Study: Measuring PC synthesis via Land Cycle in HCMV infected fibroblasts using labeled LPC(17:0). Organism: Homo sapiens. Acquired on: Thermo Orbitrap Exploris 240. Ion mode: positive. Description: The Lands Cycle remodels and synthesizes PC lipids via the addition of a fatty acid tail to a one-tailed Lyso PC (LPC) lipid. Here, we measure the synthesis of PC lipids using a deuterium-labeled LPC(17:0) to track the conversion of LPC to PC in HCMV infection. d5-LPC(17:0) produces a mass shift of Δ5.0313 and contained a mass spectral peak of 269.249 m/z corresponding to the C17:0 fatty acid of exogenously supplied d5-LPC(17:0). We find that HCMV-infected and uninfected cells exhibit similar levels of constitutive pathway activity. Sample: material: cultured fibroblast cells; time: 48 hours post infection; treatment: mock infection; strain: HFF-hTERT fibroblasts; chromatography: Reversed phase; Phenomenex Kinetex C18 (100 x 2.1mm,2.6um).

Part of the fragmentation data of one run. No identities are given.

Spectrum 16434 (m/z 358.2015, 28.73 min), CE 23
144.9018 65
202.0656 100
214.2342 75
340.3870 66

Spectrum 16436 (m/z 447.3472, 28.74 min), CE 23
50.0225 92
98.8582 100
98.9819 83
216.8590 98
302.7325 88

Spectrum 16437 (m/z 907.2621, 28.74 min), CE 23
224.8297 94
256.1229 83
297.1007 100
673.9796 96

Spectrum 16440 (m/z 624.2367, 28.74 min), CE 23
202.0888 100
247.8121 61
295.1043 73
433.2842 63
521.7172 50

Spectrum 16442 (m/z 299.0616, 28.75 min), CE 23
75.9013 47
147.9404 65
167.0706 53
224.2007 52
258.1131 58
272.9131 57
274.1166 52
299.0616 100

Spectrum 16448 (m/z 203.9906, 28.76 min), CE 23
70.0223 13
77.0955 11
87.0747 11
130.1732 13
160.9692 11
203.9908 100

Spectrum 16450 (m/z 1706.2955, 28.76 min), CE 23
370.7178 98
1155.7892 100

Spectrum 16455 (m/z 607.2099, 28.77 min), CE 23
64.3987 100
75.1499 91
101.3731 91
118.3399 75
120.1765 84
136.1904 78
328.9780 84
438.9780 83
499.2058 83

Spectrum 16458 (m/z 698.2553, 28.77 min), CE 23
88.9777 30
190.8711 39
195.2409 31
221.0845 40
239.0947 57
254.2992 28
259.8821 29
295.1046 86
335.9472 32
369.1218 100
445.1708 34
483.7616 37
511.0397 31

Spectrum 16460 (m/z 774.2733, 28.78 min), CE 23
88.9784 87
94.9758 81
113.0067 73
114.8387 73
119.1485 84
231.2060 89
273.9818 94
330.0571 82
332.7686 84
421.9874 93
529.2301 91
584.4197 84
630.2987 98
761.4575 100

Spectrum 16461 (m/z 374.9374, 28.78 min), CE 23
97.0585 92
97.0622 81
113.1318 83
193.0515 100
248.2143 80

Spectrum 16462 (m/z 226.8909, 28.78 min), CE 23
51.4550 100
59.1133 87
84.0362 71
85.0352 97
90.9763 78
106.4717 99
144.7246 86
212.5302 80

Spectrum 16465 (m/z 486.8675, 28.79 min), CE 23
120.0522 97
165.8876 92
196.9921 100
275.9018 85
385.0443 89

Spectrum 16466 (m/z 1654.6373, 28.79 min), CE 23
188.0580 65
237.2174 70
322.1400 74
423.9887 83
436.3887 70
749.4048 100
1337.8477 74

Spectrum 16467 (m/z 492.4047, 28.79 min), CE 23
53.7179 74
56.8905 100
71.7936 71
85.3112 75
96.6081 74
150.6734 78
159.8024 74
401.6219 84

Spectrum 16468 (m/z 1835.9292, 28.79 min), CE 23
171.5499 80
183.6485 78
189.9152 87
194.9688 88
230.3889 88
253.6868 79
278.2157 79
313.3511 82
313.7607 70
349.9301 91
468.1044 90
1038.1152 96
1099.3107 99
1221.8881 98
1222.2343 100
1573.6526 91

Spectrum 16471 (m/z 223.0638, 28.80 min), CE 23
60.9181 14
65.8885 14
132.8448 17
223.0639 100

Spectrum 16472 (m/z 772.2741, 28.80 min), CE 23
80.9480 27
85.1156 18
107.9670 21
176.9636 17
203.0856 100
221.0838 22
234.9761 15
239.0946 26
369.1240 21

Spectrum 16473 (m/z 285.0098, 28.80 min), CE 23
83.9945 88
88.0497 90
152.8889 100
190.1800 87
198.8699 78
216.0655 85
218.0712 94

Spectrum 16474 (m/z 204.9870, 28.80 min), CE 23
58.8939 8
69.0729 9
88.9783 15
97.0244 8
204.9866 100

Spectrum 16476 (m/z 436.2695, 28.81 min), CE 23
77.8750 81
79.8772 100
88.9782 88
149.8847 80
186.9595 86
284.3394 81
326.1733 77

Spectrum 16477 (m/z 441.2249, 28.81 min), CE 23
83.8755 5
101.0447 5
217.7725 6
337.7974 5
441.2242 100

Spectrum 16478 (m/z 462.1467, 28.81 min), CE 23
86.0561 98
111.0847 100
232.8448 94
240.7755 98

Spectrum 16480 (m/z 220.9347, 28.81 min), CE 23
59.9988 24
90.9767 100
160.1141 25
171.8062 22

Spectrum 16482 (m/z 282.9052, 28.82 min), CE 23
50.5748 85
52.1674 86
111.3202 90
134.0195 100
144.9794 89
157.4932 97
246.4723 92

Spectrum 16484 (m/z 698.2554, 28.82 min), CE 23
77.6280 83
80.4753 87
103.4721 88
111.2716 100
115.6647 85
132.7293 91
138.1571 83
146.9081 85
177.7206 100
197.5900 84
203.7530 86
227.6220 96
247.6586 95

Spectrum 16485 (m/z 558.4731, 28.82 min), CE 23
69.0885 80
182.1205 81
214.1690 100
409.3467 88

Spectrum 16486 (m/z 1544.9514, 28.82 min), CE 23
166.2243 76
605.0541 72
637.7035 84
655.0652 100
900.4052 80
1408.3091 78

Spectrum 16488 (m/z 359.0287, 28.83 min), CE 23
88.9780 93
178.1701 100
221.1052 92

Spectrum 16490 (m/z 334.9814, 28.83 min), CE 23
74.0793 71
135.1705 74
147.8552 77
205.0234 100
254.1680 63
279.9282 77

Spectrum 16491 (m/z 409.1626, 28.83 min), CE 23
69.0857 24
70.9706 21
141.9996 23
354.9221 26
409.1622 100

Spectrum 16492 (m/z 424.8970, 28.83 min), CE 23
53.9505 100
77.1043 82
218.9987 91
256.1445 92

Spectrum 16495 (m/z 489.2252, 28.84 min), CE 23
153.9731 10
401.3625 9
418.9944 17
489.2251 100

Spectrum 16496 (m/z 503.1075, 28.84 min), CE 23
55.9827 20
149.9070 20
167.0553 24
177.7884 23
228.9401 22
254.8288 18
266.1980 21
281.0512 25
299.0607 100
310.8508 22
379.8611 23
415.0364 56
461.6712 25

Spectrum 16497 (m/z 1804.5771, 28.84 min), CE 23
243.5114 71
271.0182 77
274.4519 79
326.3767 100
476.2673 76
498.8938 70
997.5667 75
1124.6552 83

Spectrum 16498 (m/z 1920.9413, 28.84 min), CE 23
160.8626 88
167.2432 84
176.7274 91
210.8258 80
247.6635 87
270.8282 89
317.3483 93
371.0790 77
395.8293 81
404.4052 83
968.2818 92
1190.3958 90
1757.4414 100

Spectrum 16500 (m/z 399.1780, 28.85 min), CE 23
60.9259 3
63.9135 3
114.8387 3
325.6920 3
399.1775 100

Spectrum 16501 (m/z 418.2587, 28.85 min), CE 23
53.8944 100
55.9412 91
292.0634 95
350.8931 98

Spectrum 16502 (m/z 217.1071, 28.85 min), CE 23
62.9257 20
65.0214 23
74.0540 23
134.1392 24
136.9398 21
155.0703 40
217.1066 100

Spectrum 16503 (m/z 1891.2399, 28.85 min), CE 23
161.7717 73
182.7230 66
202.0657 100
261.6010 66
316.3993 68
316.7718 61
346.2115 67
356.0747 68
473.4507 73
1402.8741 80
1455.4430 80

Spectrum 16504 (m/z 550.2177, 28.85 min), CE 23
130.1300 86
156.8169 92
175.0631 92
183.0536 87
198.0076 80
209.1453 79
245.1279 88
342.8401 100
377.3133 99
404.0100 98

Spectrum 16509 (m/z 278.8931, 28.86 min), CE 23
52.0000 95
66.0634 100
146.1527 95
174.8542 95

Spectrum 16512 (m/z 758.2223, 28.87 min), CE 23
88.9783 6
138.9940 4
149.0450 9
167.0557 11
170.1349 4
221.0845 15
225.0428 11
239.0942 22
281.0504 28
295.1033 8
299.0616 100
308.2003 4
341.0183 10
355.0698 46
359.0284 32
415.0370 34
429.0884 69
452.0612 4
503.1064 45
535.6339 4
758.2234 11

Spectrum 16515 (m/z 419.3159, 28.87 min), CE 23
113.1348 80
262.0150 90
292.6861 100
400.9745 71

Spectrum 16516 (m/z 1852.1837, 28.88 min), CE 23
158.5699 56
200.7492 68
202.0656 100
392.3773 61
420.0001 77
451.0557 74
506.6790 66
683.8404 65
824.9493 73
1437.4624 70
1437.7017 59
1763.1248 82

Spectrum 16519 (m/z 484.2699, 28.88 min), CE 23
52.3214 86
64.6974 94
76.7331 100
85.7050 97
90.3257 87
97.7491 83
106.6023 97
108.5394 85
153.3277 98
198.6048 94
223.3129 81
259.2840 100
419.9311 83
473.7278 86

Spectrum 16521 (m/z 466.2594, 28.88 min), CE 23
57.9447 82
110.9547 88
146.9155 89
212.0349 92
275.7394 89
341.7310 100

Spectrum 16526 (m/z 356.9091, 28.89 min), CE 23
67.9508 43
73.0468 100
107.9820 40
202.0656 67
259.0642 47
287.0068 58
327.6641 40

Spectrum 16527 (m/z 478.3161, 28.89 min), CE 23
60.9855 84
76.0058 82
108.0672 96
277.0026 100
347.8201 96
378.6510 90
412.1119 87
426.3739 80

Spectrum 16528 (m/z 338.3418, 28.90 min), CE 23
55.9016 26
86.8919 31
88.9781 30
90.0329 28
324.9247 26
338.3414 100

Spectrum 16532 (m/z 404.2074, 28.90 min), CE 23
122.0722 84
134.8844 97
165.1782 80
225.2277 97
229.2541 100
337.7866 85
353.7194 79
354.9394 81

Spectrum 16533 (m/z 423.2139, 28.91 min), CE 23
52.8915 10
53.7538 10
78.3673 12
92.2774 10
96.8599 10
114.2376 10
114.3375 11
116.3605 11
117.3536 12
118.2047 11
121.2063 10
129.3207 10
145.6145 10
161.7624 13
173.2402 10
252.3966 11
423.2147 100

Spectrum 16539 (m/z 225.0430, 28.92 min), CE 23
59.0198 55
80.1111 50
110.0489 51
128.9879 53
131.8271 49
225.0429 100

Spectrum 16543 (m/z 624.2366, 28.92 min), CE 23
65.9181 77
72.8782 56
101.9362 57
239.0952 100
335.7176 69
369.1215 56
476.7514 54
506.9151 59
528.4420 64
546.1661 60

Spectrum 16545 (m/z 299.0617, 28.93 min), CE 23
72.9375 65
299.0610 100

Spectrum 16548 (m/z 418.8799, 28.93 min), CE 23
51.0585 91
93.9184 96
116.0817 100
163.1477 93

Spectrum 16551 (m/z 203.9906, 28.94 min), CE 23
54.9677 15
85.0142 16
148.1235 17
151.9777 18
161.0896 16
203.9907 100

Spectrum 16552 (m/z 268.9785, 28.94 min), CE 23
52.5500 79
59.8581 100
62.8738 86
64.8203 74
77.7795 77
137.5843 85
190.6118 80
238.4520 86

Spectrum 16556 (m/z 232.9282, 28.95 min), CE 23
63.5817 68
64.8215 84
81.4607 83
83.8148 75
128.7568 68
138.3231 79
138.7154 72
214.9177 100

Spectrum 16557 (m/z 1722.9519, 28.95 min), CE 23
151.2029 93
154.0717 75
161.9150 77
162.9152 74
202.8112 78
223.1647 74
228.9341 71
287.9441 82
357.4254 75
369.9581 77
453.5489 75
633.8340 86
673.0847 100
1441.8970 73
1505.4696 89
1508.9825 78
1664.1538 87
